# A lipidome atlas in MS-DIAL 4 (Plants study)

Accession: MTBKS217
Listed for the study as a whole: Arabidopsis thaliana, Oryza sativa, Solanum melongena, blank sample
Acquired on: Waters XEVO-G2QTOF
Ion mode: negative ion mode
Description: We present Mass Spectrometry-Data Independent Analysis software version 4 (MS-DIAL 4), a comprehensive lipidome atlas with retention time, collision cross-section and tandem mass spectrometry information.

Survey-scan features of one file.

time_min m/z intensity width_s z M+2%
10.37 672.478 4.8e2 8 - -
10.37 139.053 4.1e2 2 - -
10.37 953.520 3.2e2 1 - -
10.37 952.535 3.2e2 2 - -
10.37 245.949 2.8e2 4 - -
10.38 101.937 2.6e2 1 - -
10.39 219.849 2.7e2 2 - -
10.39 696.466 3.3e2 6 - -
10.40 112.986 2.4e2 3 - -
10.40 159.981 6.4e2 2 - -
10.40 226.899 2.5e2 6 - -
10.41 135.043 4.1e2 2 - -
10.41 127.049 2.9e2 2 - -
10.43 669.458 4.6e2 4 - -
10.44 134.037 4.6e2 4 - -
10.44 693.454 3.2e2 2 - -
10.44 137.009 3.1e2 4 - -
10.44 110.040 3.1e2 2 - -
10.44 144.920 3.0e2 2 - -
10.44 112.998 2.6e2 4 - -
10.45 257.821 4.0e2 2 - -
10.45 195.812 2.5e2 3 - -
10.46 187.941 4.3e2 4 - -
10.46 144.924 3.3e2 3 - -
10.46 197.811 3.0e2 2 - -
10.47 697.487 4.7e2 3 - -
10.47 187.944 2.9e2 2 - -
10.47 695.473 7.0e2 3 - -
10.47 130.994 3.7e2 1 - -
10.47 125.034 3.2e2 2 - -
10.48 123.056 4.6e2 5 - -
10.48 231.927 7.1e2 1 - -
10.48 144.882 5.0e2 4 - -
10.48 952.529 3.0e2 3 - -
10.49 219.849 3.1e2 4 - -
10.49 156.896 2.5e2 1 - -
10.49 245.951 3.2e2 4 - -
10.50 110.036 3.5e2 2 - -
10.50 693.443 2.6e2 2 - -
10.50 673.480 3.2e2 4 - -
